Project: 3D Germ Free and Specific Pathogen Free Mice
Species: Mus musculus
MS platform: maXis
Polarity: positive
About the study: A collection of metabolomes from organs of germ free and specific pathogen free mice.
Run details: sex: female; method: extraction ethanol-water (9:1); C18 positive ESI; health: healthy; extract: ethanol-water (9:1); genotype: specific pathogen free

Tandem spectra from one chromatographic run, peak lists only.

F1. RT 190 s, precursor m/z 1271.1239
1001.904  6, 993.290  6, 922.010  15, 847.307  6, 372.094  11, 352.123  9, 352.043  6, 351.115  21, 350.116  100, 350.050  7, 334.092  9, 305.098  6, 218.055  7, 194.039  6, 192.048  7, 191.073  6, 177.855  6, 174.057  7, 162.034  7, 160.044  7, 154.957  7, 149.994  6

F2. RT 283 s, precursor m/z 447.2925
447.290  100, 393.089  17, 357.201  13, 357.051  14, 339.238  11, 337.198  11, 311.186  11, 301.183  13, 249.099  11, 231.056  15, 227.984  13, 223.127  11, 223.035  12, 199.145  14, 179.066  11, 170.902  13, 157.067  12, 155.041  13, 148.956  19, 136.936  16, 133.065  12, 130.886  11

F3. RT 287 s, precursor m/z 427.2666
427.264  100, 409.370  6, 368.271  7, 360.262  6, 336.950  7, 330.786  7, 327.231  6, 276.230  8, 242.969  7, 233.953  9, 223.097  7, 216.142  7, 210.147  6, 209.110  7, 185.101  7, 133.111  7, 131.973  7, 131.086  8, 128.865  6, 116.015  7, 110.104  7, 95.097  7

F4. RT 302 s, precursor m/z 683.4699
612.982  13, 612.180  10, 596.970  11, 562.334  13, 489.762  12, 469.033  11, 417.072  10, 380.273  11, 369.207  14, 355.225  19, 354.292  11, 354.231  58, 353.230  100, 338.195  12, 269.106  12, 267.023  12, 263.204  14, 216.090  13, 199.785  12, 183.052  13, 164.924  10, 110.069  14

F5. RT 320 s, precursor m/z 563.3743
563.377  100, 506.368  11, 490.960  14, 448.192  15, 383.221  12, 360.103  12, 351.014  11, 346.100  11, 343.141  10, 325.002  10, 301.887  14, 293.120  12, 290.042  12, 247.082  13, 245.033  15, 186.136  11, 183.041  10, 165.031  11, 140.068  10, 135.930  13, 130.998  12, 110.071  26

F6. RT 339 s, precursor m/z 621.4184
621.421  100, 606.298  9, 603.213  9, 545.028  9, 531.823  11, 524.076  10, 516.911  9, 463.398  10, 459.069  10, 424.243  9, 364.049  10, 359.874  10, 354.049  15, 349.091  9, 336.943  11, 324.189  9, 281.207  10, 280.144  11, 210.040  11, 184.071  8, 183.116  10, 174.878  11

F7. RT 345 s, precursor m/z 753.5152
569.114  13, 543.108  13, 537.826  18, 484.113  13, 423.159  15, 410.258  28, 409.256  100, 409.153  12, 408.265  12, 375.219  12, 367.252  36, 367.146  13, 364.910  14, 275.126  11, 247.085  13, 238.976  12, 184.071  12, 120.091  13, 115.075  12, 110.069  14, 100.950  12, 84.044  14

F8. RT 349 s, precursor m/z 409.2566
409.257  100, 352.185  4, 351.179  5, 300.924  4, 295.002  5, 281.910  5, 273.102  7, 270.137  4, 269.137  11, 245.102  6, 245.074  4, 239.056  4, 231.091  4, 225.070  4, 222.089  5, 211.099  4, 179.157  4, 169.047  4, 132.001  4, 131.002  5, 105.055  4, 99.990  4

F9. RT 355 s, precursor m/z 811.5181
735.010  13, 540.332  12, 522.630  11, 517.155  12, 488.132  12, 426.262  12, 425.243  21, 423.266  18, 411.260  20, 410.263  31, 409.255  100, 403.104  13, 385.981  12, 372.955  12, 340.968  13, 337.155  12, 305.181  16, 297.147  12, 295.152  13, 281.160  12, 164.931  12, 156.045  15

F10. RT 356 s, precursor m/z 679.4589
679.462  100, 576.474  14, 571.060  12, 569.118  13, 517.204  12, 433.030  14, 425.213  11, 399.035  14, 365.818  12, 353.207  13, 329.150  12, 313.121  12, 287.138  12, 261.096  11, 237.978  21, 229.999  17, 226.166  12, 178.110  11, 141.103  13, 135.076  14, 132.081  11, 120.030  13

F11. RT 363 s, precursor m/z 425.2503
351.185  13, 338.162  31, 337.161  100, 325.963  15, 295.187  14, 295.146  38, 281.134  18, 269.136  25, 267.124  14, 255.006  13, 253.127  20, 253.105  18, 230.078  17, 227.120  16, 225.109  12, 186.937  12, 178.049  16, 169.046  34, 135.116  14, 110.978  12, 107.088  12, 81.030  16

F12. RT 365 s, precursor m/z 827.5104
426.252  37, 425.325  7, 425.250  100, 424.235  4, 423.269  6, 407.251  4, 338.164  6, 337.162  14, 313.157  5, 299.144  8, 295.154  5, 281.135  4, 270.180  4, 201.125  5, 191.102  4, 184.075  4, 164.008  4, 156.065  4, 156.041  6

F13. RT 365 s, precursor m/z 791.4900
425.251  14, 410.260  5, 409.253  13, 408.245  23, 407.239  100, 392.242  4, 285.093  4, 269.125  5, 261.086  5, 257.759  4, 191.102  4

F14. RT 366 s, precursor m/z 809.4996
463.205  4, 426.254  14, 425.250  68, 423.232  5, 409.253  9, 408.242  26, 407.240  100, 400.398  5, 366.244  5, 337.161  7, 156.040  6, 64.950  4

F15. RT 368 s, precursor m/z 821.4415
672.184  4, 440.204  5, 439.194  10, 438.198  33, 437.334  4, 437.191  100, 409.254  6, 408.241  7, 407.239  36, 303.122  4, 119.080  4

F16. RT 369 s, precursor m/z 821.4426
817.406  5, 440.210  5, 439.202  7, 438.197  39, 437.192  100, 437.081  5, 420.289  4, 409.263  5, 408.246  13, 407.238  42

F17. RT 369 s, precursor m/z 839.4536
510.724  5, 491.123  7, 453.173  13, 452.292  7, 439.201  5, 439.053  7, 438.196  20, 437.192  100, 437.147  5, 435.706  5, 426.252  15, 425.250  18, 422.325  5, 407.240  5, 369.236  5, 368.126  6, 351.096  6, 343.922  5, 298.835  5, 269.142  6, 229.075  6, 176.064  6

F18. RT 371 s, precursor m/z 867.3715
456.163  4, 455.167  14, 454.169  29, 453.166  100, 437.191  7

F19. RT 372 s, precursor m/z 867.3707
456.169  10, 455.255  5, 455.168  11, 454.223  5, 454.169  17, 453.169  100, 438.206  6, 437.191  11

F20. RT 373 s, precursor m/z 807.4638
574.324  7, 483.073  8, 453.168  7, 439.666  7, 439.274  7, 439.193  22, 438.201  24, 437.254  13, 437.193  100, 425.247  10, 419.760  7, 408.224  8, 407.243  9, 391.243  7, 385.216  7, 357.198  8, 328.192  7, 319.031  7, 266.153  8, 222.080  8, 211.018  8, 119.089  9

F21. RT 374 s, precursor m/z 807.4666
583.108  11, 526.250  10, 505.254  10, 453.172  13, 439.198  27, 438.195  39, 437.267  10, 437.194  100, 424.670  10, 423.271  12, 423.225  9, 421.252  10, 420.204  10, 408.242  19, 407.240  24, 393.262  20, 392.255  11, 391.193  11, 319.191  10, 191.113  11, 136.072  11, 129.102  9

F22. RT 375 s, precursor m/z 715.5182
576.512  6, 565.157  5, 471.167  4, 408.284  5, 408.241  9, 407.297  5, 407.240  100, 369.181  4, 368.260  4, 365.207  4, 335.221  11, 331.184  5, 293.215  5, 276.999  5, 233.187  4, 231.210  4, 229.147  4, 195.143  5, 184.070  5, 117.089  13, 100.085  5, 87.047  7

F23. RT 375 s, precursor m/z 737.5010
737.502  100, 735.427  16, 676.077  11, 602.676  12, 477.227  11, 475.110  12, 423.216  13, 422.260  11, 407.239  31, 387.207  12, 369.190  31, 368.172  11, 357.196  15, 352.177  13, 351.184  30, 350.155  12, 349.147  12, 336.226  12, 318.970  11, 316.341  15, 251.092  11, 62.947  15

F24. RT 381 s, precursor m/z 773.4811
729.047  13, 615.121  14, 613.298  13, 579.318  11, 408.242  28, 407.300  12, 407.241  100, 395.198  11, 391.173  15, 390.234  24, 389.275  13, 389.228  58, 384.199  14, 372.668  13, 369.188  12, 355.206  12, 348.168  12, 337.224  13, 147.063  13, 138.923  12, 137.131  12, 106.072  18

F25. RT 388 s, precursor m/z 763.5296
742.428  9, 724.100  9, 636.377  9, 633.322  9, 570.253  9, 451.054  9, 437.191  16, 431.185  8, 425.177  9, 424.440  9, 397.211  9, 394.258  40, 393.260  100, 361.198  9, 352.199  9, 344.774  11, 340.348  12, 318.133  8, 298.165  8, 233.115  9, 184.080  9, 171.107  10

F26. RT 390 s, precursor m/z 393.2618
393.261  100, 391.296  9, 374.173  9, 368.058  8, 356.905  10, 338.218  9, 335.183  8, 334.997  8, 333.183  9, 327.872  10, 318.186  8, 317.191  7, 303.115  9, 293.175  11, 247.082  15, 195.966  14, 185.131  7, 150.021  10, 148.121  13, 136.931  8, 126.025  12, 115.054  8

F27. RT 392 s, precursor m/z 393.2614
393.260  100, 375.255  16, 355.200  12, 313.206  9, 301.101  8, 297.013  8, 295.197  8, 260.034  9, 256.240  9, 255.099  9, 247.092  12, 226.115  8, 211.061  8, 195.049  10, 184.073  8, 183.052  9, 149.024  12, 143.970  12, 133.086  9, 107.049  12, 97.994  8, 81.073  9

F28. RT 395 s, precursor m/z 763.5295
733.352  7, 637.065  8, 627.518  6, 508.180  6, 503.424  6, 492.110  7, 453.215  7, 395.814  6, 395.274  6, 394.260  14, 393.260  73, 392.249  42, 391.302  8, 391.245  100, 390.874  9, 389.668  6, 339.245  7, 330.136  6, 283.163  6, 274.003  8, 273.106  13, 195.046  6

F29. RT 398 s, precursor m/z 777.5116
409.255  10, 408.242  6, 407.241  14, 394.259  6, 393.262  26, 392.249  25, 391.246  100

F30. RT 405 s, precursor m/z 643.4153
577.582  10, 515.199  11, 491.057  9, 445.226  12, 417.283  8, 409.266  9, 392.266  11, 390.202  8, 385.801  13, 385.195  9, 371.165  11, 370.197  9, 351.215  9, 334.207  34, 333.203  100, 326.850  9, 306.672  10, 298.182  10, 293.148  11, 278.178  11, 258.210  9, 161.039  9

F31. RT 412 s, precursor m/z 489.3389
489.337  100, 447.292  9, 437.175  12, 419.173  20, 401.179  12, 383.153  19, 352.184  11, 349.221  10, 321.100  13, 315.193  8, 306.985  11, 299.192  9, 285.076  10, 275.146  9, 267.042  14, 261.050  14, 247.082  8, 210.963  11, 208.869  9, 177.124  11, 146.078  9, 95.088  12

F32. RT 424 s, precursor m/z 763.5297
629.799  8, 625.514  7, 496.042  7, 438.193  9, 411.226  9, 410.299  7, 394.266  34, 393.261  100, 391.244  10, 371.175  7, 351.245  7, 347.214  8, 313.276  7, 289.216  8, 266.146  8, 248.083  7, 203.129  8, 194.125  8, 185.079  8, 184.074  19, 113.986  8, 97.103  11

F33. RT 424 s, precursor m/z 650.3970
650.401  20, 648.150  13, 629.051  11, 550.252  14, 505.012  14, 409.117  11, 393.258  14, 393.062  13, 383.302  13, 349.227  18, 335.208  13, 331.220  12, 322.269  12, 313.294  11, 311.797  12, 297.191  12, 283.143  11, 281.127  11, 245.052  12, 184.072  100, 137.096  16, 135.002  14

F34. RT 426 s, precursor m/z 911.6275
911.622  100, 892.275  17, 830.593  11, 766.985  12, 764.488  12, 689.065  12, 625.279  10, 545.274  13, 540.434  10, 525.069  13, 522.167  16, 515.371  13, 461.278  11, 411.257  12, 394.257  13, 393.253  14, 351.245  17, 351.178  11, 282.071  12, 222.056  12, 134.016  13, 117.093  15

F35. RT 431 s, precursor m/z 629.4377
475.002  10, 474.196  10, 449.363  10, 369.196  10, 351.181  13, 349.233  11, 340.198  9, 333.168  13, 333.071  10, 329.656  10, 319.223  12, 318.296  9, 318.210  28, 317.208  100, 301.104  11, 247.126  12, 243.086  10, 242.281  11, 202.181  12, 122.101  11, 99.083  13, 97.075  13

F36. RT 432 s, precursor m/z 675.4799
631.398  6, 435.736  5, 381.289  5, 367.154  6, 366.161  4, 351.238  7, 350.241  40, 349.234  100, 261.147  5, 184.081  7

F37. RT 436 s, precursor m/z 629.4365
627.377  7, 395.008  10, 369.193  22, 352.196  10, 351.181  8, 350.236  8, 349.229  14, 339.245  11, 337.107  7, 335.243  9, 335.215  7, 333.177  15, 318.215  41, 318.080  7, 317.207  100, 306.972  8, 305.157  8, 227.133  7, 211.969  12, 162.954  9, 161.064  7, 73.908  7

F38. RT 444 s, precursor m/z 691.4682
504.332  13, 501.379  13, 439.161  13, 417.267  12, 396.290  17, 392.318  15, 383.209  13, 367.230  12, 365.233  19, 350.242  19, 349.277  12, 349.234  100, 348.408  12, 327.163  11, 267.270  15, 229.147  17, 185.088  17, 184.074  42, 180.116  12, 133.097  12, 97.063  11, 95.088  12

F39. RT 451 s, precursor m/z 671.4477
573.157  10, 545.079  10, 541.327  12, 431.026  13, 422.481  10, 353.200  11, 351.249  19, 349.226  17, 348.268  15, 348.221  11, 347.293  21, 347.218  100, 345.251  12, 345.203  15, 307.045  12, 290.072  11, 287.954  11, 205.849  10, 185.074  10, 165.008  10, 150.031  10, 137.094  11

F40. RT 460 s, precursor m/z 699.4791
440.343  5, 439.343  5, 376.252  10, 375.250  42, 348.222  17, 347.218  100

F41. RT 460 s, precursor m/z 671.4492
375.250  8, 348.222  28, 347.219  100, 319.224  11

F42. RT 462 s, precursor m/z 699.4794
464.057  5, 463.346  9, 440.346  5, 439.337  29, 405.234  5, 388.253  6, 376.253  19, 375.250  45, 348.219  34, 347.286  5, 347.218  100, 346.748  7, 334.303  6, 307.188  5, 275.968  5, 271.263  5, 271.115  5, 238.098  5, 185.072  6, 184.072  23, 134.998  5, 103.881  5

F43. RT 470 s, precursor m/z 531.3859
531.384  100, 528.719  6, 463.303  7, 391.204  6, 352.670  6, 351.309  7, 337.282  5, 329.201  6, 321.196  8, 315.101  6, 289.084  8, 256.160  5, 231.050  9, 227.177  8, 199.070  8, 184.070  6, 164.931  11, 155.108  5, 144.015  7, 140.073  7, 135.120  6, 82.947  11

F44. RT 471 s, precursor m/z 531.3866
531.389  100, 492.472  10, 473.305  10, 430.997  12, 413.220  8, 402.234  9, 399.174  12, 366.244  8, 341.181  11, 328.188  10, 321.239  9, 311.169  10, 310.097  9, 249.927  7, 241.110  10, 229.141  8, 215.185  10, 205.009  9, 204.983  12, 195.135  8, 125.096  9, 44.967  13

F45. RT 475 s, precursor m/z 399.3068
399.304  100, 394.076  8, 382.315  8, 363.715  11, 355.217  8, 352.364  11, 337.206  8, 311.299  8, 311.180  9, 296.294  8, 294.126  10, 283.257  10, 276.837  9, 269.227  10, 184.086  12, 183.119  14, 175.120  12, 154.997  10, 149.131  8, 132.992  11, 95.087  14, 86.103  10

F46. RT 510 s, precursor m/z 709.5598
380.287  15, 379.282  61, 378.286  6, 377.298  4, 377.269  6, 354.270  19, 353.266  100, 221.115  11, 185.076  5, 184.074  8

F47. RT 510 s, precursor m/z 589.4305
589.424  100, 587.546  12, 587.422  14, 544.333  12, 413.213  12, 389.230  13, 373.274  13, 352.245  13, 349.133  13, 271.132  14, 262.112  17, 248.049  12, 238.175  15, 233.146  12, 232.097  17, 228.129  12, 213.120  13, 184.888  15, 153.053  16, 140.075  14, 129.100  15, 118.093  14

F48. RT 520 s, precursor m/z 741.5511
739.441  9, 603.519  8, 602.505  12, 601.516  7, 415.206  10, 413.224  11, 407.245  7, 387.259  10, 386.761  15, 386.259  14, 385.756  19, 385.348  8, 385.261  11, 385.194  15, 382.290  23, 381.287  72, 380.285  100, 379.279  56, 339.283  17, 279.346  8, 265.253  24, 204.082  8

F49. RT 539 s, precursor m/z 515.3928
515.390  100, 513.306  16, 513.207  12, 491.330  9, 433.456  11, 395.736  11, 377.201  9, 347.322  10, 319.986  9, 314.262  10, 300.690  10, 283.257  9, 257.243  9, 256.262  9, 251.048  10, 233.908  10, 231.213  10, 212.102  10, 184.882  16, 151.143  9, 149.129  9, 137.131  10

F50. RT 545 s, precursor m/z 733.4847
731.538  13, 729.558  13, 691.671  16, 634.401  16, 633.392  32, 578.403  15, 533.391  14, 406.323  15, 366.271  14, 325.160  15, 324.158  30, 321.170  18, 290.116  19, 269.136  47, 261.150  15, 200.897  14, 185.080  19, 184.072  100, 156.060  18, 148.075  14, 147.080  14, 96.017  15

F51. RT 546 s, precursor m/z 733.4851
733.475  26, 669.425  13, 635.402  13, 634.400  18, 633.398  28, 481.283  24, 365.241  13, 325.158  16, 324.153  19, 323.141  30, 321.165  29, 295.153  19, 269.137  23, 265.260  13, 255.235  13, 204.090  15, 197.083  13, 185.078  16, 184.073  100, 110.102  14, 87.043  13, 86.096  16

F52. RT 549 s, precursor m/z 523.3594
523.358  100, 520.274  21, 367.025  13, 318.984  16, 313.275  17, 296.969  11, 281.137  15, 268.992  12, 265.256  13, 262.933  16, 261.077  12, 213.979  12, 211.217  11, 211.097  28, 202.031  10, 193.159  18, 185.886  11, 173.095  11, 171.102  11, 167.032  11, 140.071  12, 109.097  10

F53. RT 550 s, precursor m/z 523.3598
523.360  100, 521.338  5, 521.086  5, 356.991  5, 314.274  7, 313.271  13, 298.997  5, 277.999  6, 268.122  5, 267.120  13, 262.833  6, 259.118  5, 250.132  5, 245.167  5, 233.899  6, 216.063  5, 211.094  17, 197.075  5, 165.136  7, 165.100  5, 162.009  5, 122.068  7

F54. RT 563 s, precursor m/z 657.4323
601.384  11, 489.319  13, 433.255  12, 432.247  25, 404.216  14, 403.203  26, 375.176  27, 350.240  10, 338.166  32, 337.162  100, 321.168  15, 320.150  9, 299.148  9, 281.143  10, 246.973  11, 240.136  22, 215.103  73, 169.045  17, 166.123  10, 156.042  14, 154.090  11, 97.025  10

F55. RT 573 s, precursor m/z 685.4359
685.433  100, 683.439  5, 665.455  4, 643.886  3, 635.279  4, 610.391  3, 566.972  4, 561.354  3, 548.519  3, 506.778  4, 462.281  4, 430.259  4, 403.232  4, 349.284  4, 315.949  3, 304.285  3, 213.069  5, 201.114  3, 200.123  3, 175.148  4, 174.074  3, 115.073  4

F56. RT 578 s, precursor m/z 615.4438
615.442  100, 613.606  9, 613.336  8, 612.432  10, 611.924  8, 609.807  8, 598.365  8, 589.405  9, 445.163  9, 427.443  11, 312.309  9, 292.845  8, 264.130  8, 250.125  8, 249.145  8, 235.138  9, 227.162  9, 223.127  11, 186.068  8, 177.106  9, 124.090  7, 87.047  9

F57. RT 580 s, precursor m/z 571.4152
571.419  100, 569.393  10, 568.587  11, 561.806  11, 441.279  13, 438.761  11, 430.337  11, 329.323  9, 319.325  10, 318.274  10, 317.289  9, 299.223  13, 296.136  9, 282.184  13, 273.868  9, 273.181  11, 242.287  10, 205.929  15, 205.117  9, 177.137  11, 133.083  12, 125.940  11

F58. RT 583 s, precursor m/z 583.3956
451.308  9, 329.171  21, 303.147  14, 301.045  8, 263.124  45, 262.166  10, 247.129  11, 243.137  10, 239.145  8, 233.106  13, 225.738  12, 217.119  8, 216.111  21, 216.037  8, 215.105  100, 208.100  8, 195.096  8, 191.106  8, 159.122  9, 155.019  8, 133.085  9, 87.047  8

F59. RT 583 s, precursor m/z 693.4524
693.455  100, 691.522  19, 691.454  25, 690.491  16, 623.679  12, 607.389  13, 592.434  12, 551.321  14, 505.351  18, 483.363  11, 480.306  11, 438.224  11, 389.197  11, 339.293  11, 311.294  12, 247.129  12, 236.197  11, 227.127  12, 216.926  13, 211.156  13, 211.089  16, 141.013  11

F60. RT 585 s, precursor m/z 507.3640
507.363  100, 505.329  22, 505.279  12, 487.245  9, 486.284  9, 470.394  8, 458.132  8, 405.294  9, 313.695  12, 313.274  13, 295.265  10, 280.164  11, 271.121  9, 251.126  18, 237.096  9, 195.096  18, 123.118  9, 123.096  10, 123.078  11, 109.099  11, 86.111  12, 82.947  8

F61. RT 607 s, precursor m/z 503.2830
503.284  100, 501.382  15, 501.337  13, 501.267  10, 500.391  11, 490.304  11, 458.288  14, 456.908  14, 436.969  11, 421.256  10, 399.234  34, 397.271  10, 379.204  14, 377.120  10, 347.204  12, 269.132  10, 222.916  11, 170.967  12, 163.005  10, 159.065  16, 158.016  11, 110.104  11

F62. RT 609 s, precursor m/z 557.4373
557.437  100, 554.892  10, 554.372  10, 515.326  11, 511.349  9, 411.315  10, 401.262  9, 391.373  9, 373.166  10, 352.800  9, 330.967  12, 328.131  9, 320.951  9, 313.248  12, 298.285  11, 284.810  19, 254.258  9, 253.048  10, 207.097  11, 152.110  13, 146.935  11, 87.045  12

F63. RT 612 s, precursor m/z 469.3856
469.386  100, 467.362  9, 439.344  7, 426.313  10, 423.924  8, 421.231  7, 283.123  11, 282.167  11, 279.349  7, 279.157  13, 271.115  6, 223.041  11, 209.185  9, 198.005  8, 177.069  8, 173.034  11, 167.037  6, 153.006  10, 139.114  12, 123.118  9, 107.970  7, 90.972  10
